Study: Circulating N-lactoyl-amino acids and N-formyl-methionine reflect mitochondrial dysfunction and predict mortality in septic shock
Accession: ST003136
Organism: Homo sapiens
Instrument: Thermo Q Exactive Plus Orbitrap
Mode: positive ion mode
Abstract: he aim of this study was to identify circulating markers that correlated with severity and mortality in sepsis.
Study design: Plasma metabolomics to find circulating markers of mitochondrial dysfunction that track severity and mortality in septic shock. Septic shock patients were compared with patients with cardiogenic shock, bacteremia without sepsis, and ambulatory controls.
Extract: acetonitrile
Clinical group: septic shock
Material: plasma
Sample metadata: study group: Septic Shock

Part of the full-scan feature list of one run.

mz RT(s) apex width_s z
662.060 221 1.0e5 7 -
538.301 221 1.0e5 6 -
307.129 221 1.0e5 7 -
613.394 221 1.0e5 6 -
559.340 221 8.7e4 6 -
452.045 221 8.6e4 12 -
445.053 221 8.6e4 13 -
95.085 221 8.5e4 20 -
159.076 221 7.7e4 19 -
337.050 221 7.6e4 16 -
505.048 221 7.5e4 10 -
339.268 221 7.2e4 6 -
609.054 221 6.9e4 13 -
656.068 221 6.8e4 13 -
605.223 221 6.6e4 5 -
378.177 221 6.4e4 10 -
109.101 221 6.3e4 24 -
723.051 221 5.5e4 13 -
79.672 221 5.5e4 17 -
81.033 221 5.2e4 14 -
253.216 221 5.0e4 8 -
312.547 221 4.7e4 5 -
392.050 221 4.6e4 16 -
205.064 222 4.0e5 8 1
552.059 222 2.7e5 13 -
127.050 222 2.5e5 13 -
76.039 222 2.4e5 12 -
134.060 222 2.0e5 6 -
302.102 222 2.0e5 6 -
393.129 222 1.9e5 8 -
275.185 222 1.9e5 6 -
593.333 222 1.5e5 6 -
202.053 222 1.3e5 8 -
128.045 222 1.3e5 19 -
167.107 222 1.2e5 7 -
397.044 222 1.1e5 22 -
692.367 222 1.1e5 7 -
649.322 222 1.1e5 8 -
198.043 222 1.0e5 6 -
220.097 222 9.4e4 5 -
105.070 222 8.2e4 17 -
694.383 222 7.6e4 5 -
447.050 222 7.4e4 16 -
603.064 222 7.2e4 13 -
479.282 222 7.1e4 11 -
875.072 222 6.8e4 15 -
95.024 222 6.3e4 17 -
613.282 222 5.9e4 6 -
271.205 222 5.3e4 10 -
145.032 222 5.3e4 16 -
173.081 222 4.7e4 10 -
500.052 222 4.5e4 10 -
74.096 223 7.8e5 7 -
302.123 223 6.7e5 7 1
240.102 223 6.1e5 10 1
144.065 223 3.5e5 17 1
319.128 223 3.0e5 7 -
303.232 223 2.9e5 7 -
224.091 223 2.2e5 6 -
335.123 223 2.0e5 7 -
239.164 223 1.8e5 7 -
471.176 223 1.8e5 6 -
126.022 223 1.7e5 6 -
313.085 223 1.6e5 5 -
235.108 223 1.4e5 11 -
209.103 223 1.3e5 12 -
160.133 223 1.1e5 6 -
614.317 223 1.0e5 5 -
157.086 223 1.0e5 6 -
184.097 223 7.9e4 7 -
144.102 223 7.6e4 27 -
81.070 223 7.4e4 18 -
97.065 223 7.4e4 22 -
194.066 223 7.2e4 5 -
108.081 223 7.2e4 6 -
185.117 223 6.2e4 8 -
109.065 223 5.7e4 5 -
121.101 223 5.6e4 11 -
168.032 223 5.4e4 12 -
271.226 223 5.2e4 18 -
132.065 223 5.1e4 20 -
129.102 223 4.5e4 18 -
170.117 225 8.4e5 5 -
301.118 225 7.5e5 17 -
203.048 225 6.8e5 5 -
188.128 225 5.1e5 6 -
262.111 225 5.0e5 6 -
550.137 225 4.4e5 6 1
113.060 225 3.3e5 5 -
567.164 225 3.2e5 6 -
206.085 225 3.2e5 5 -
236.095 225 3.1e5 5 -
476.300 225 3.1e5 6 1
423.139 225 3.1e5 6 1
221.153 225 2.8e5 8 -
244.100 225 2.3e5 6 -
142.123 225 2.3e5 6 -
168.065 225 1.6e5 7 -
153.041 225 1.5e5 11 -
204.087 225 1.5e5 11 -
153.091 225 1.3e5 7 -
164.037 225 1.2e5 7 -
232.118 225 1.1e5 5 -
157.061 225 1.1e5 5 -
123.055 225 1.1e5 35 -
162.022 225 1.1e5 6 -
235.133 225 1.1e5 8 -
120.011 225 1.0e5 24 -
217.107 225 1.0e5 8 -
107.085 225 9.9e4 13 -
128.107 225 9.7e4 11 -
171.101 225 8.8e4 5 -
257.174 225 8.8e4 5 -
160.097 225 8.4e4 6 -
186.076 225 8.0e4 11 -
557.325 225 7.5e4 7 -
139.075 225 7.3e4 12 -
218.084 225 6.8e4 5 -
155.070 225 6.7e4 29 -
146.980 225 6.5e4 22 -
126.055 225 6.5e4 33 -
271.154 225 6.4e4 5 -
197.082 225 6.0e4 10 -
133.101 225 5.6e4 8 -
344.189 225 5.5e4 21 -
776.314 225 5.5e4 15 -
93.070 225 5.2e4 14 -
146.081 225 4.9e4 10 -
405.129 226 8.3e5 7 1
576.109 226 7.4e5 6 1
130.061 226 6.9e5 6 -
182.048 226 6.1e5 5 -
417.165 226 5.8e5 7 1
445.595 226 5.2e5 10 2
174.112 226 4.2e5 6 -
86.060 226 4.1e5 6 -
139.050 226 2.9e5 8 -
403.226 226 2.4e5 6 -
494.332 226 2.3e5 7 -
315.232 226 2.3e5 7 -
255.211 226 1.9e5 5 -
204.123 226 1.7e5 6 -
125.071 226 1.6e5 32 -
170.970 226 1.5e5 6 -
283.263 226 1.4e5 6 -
297.221 226 1.3e5 6 -
867.279 226 1.3e5 6 -
303.134 226 1.2e5 12 -
141.066 226 1.1e5 17 -
340.196 226 1.0e5 6 -
141.018 226 8.7e4 8 -
351.253 226 8.6e4 8 -
306.119 226 8.1e4 6 -
500.285 226 7.6e4 11 -
135.080 226 7.6e4 12 -
299.237 226 7.6e4 11 -
337.175 226 7.3e4 6 -
190.107 226 6.7e4 22 -
140.034 226 6.5e4 7 -
97.076 226 5.8e4 28 -
479.229 226 5.1e4 13 -
114.070 226 4.7e4 5 -
229.097 226 4.6e4 8 -
121.028 227 8.4e5 6 -
466.316 227 8.2e5 7 1
430.295 227 3.9e5 7 1
175.071 227 3.7e5 7 -
448.305 227 3.5e5 6 1
196.060 227 3.1e5 6 -
85.028 227 2.3e5 11 -
237.148 227 2.1e5 7 -
252.125 227 2.1e5 5 -
412.284 227 1.8e5 6 -
219.138 227 1.7e5 7 -
514.301 227 1.4e5 7 -
491.166 227 1.3e5 12 -
144.982 227 1.2e5 30 -
256.224 227 1.2e5 6 -
301.216 227 1.2e5 7 -
268.118 227 1.0e5 5 -
122.024 227 9.7e4 5 -
393.223 227 9.4e4 10 -
184.060 227 8.7e4 11 -
251.128 227 7.0e4 6 -
272.185 227 6.8e4 5 -
384.082 227 5.8e4 43 -
95.060 227 5.5e4 14 -
135.117 227 4.5e4 8 -
237.087 228 4.8e5 6 -
244.065 228 3.1e5 5 -
254.220 228 3.0e5 7 -
84.056 228 2.9e5 8 -
323.171 228 2.8e5 19 -
497.050 228 2.7e5 5 1
616.405 228 2.3e5 6 -
633.254 228 2.1e5 7 -
189.069 228 2.0e5 10 -
483.342 228 1.9e5 6 -
281.247 228 1.7e5 6 -
488.298 228 1.5e5 6 -
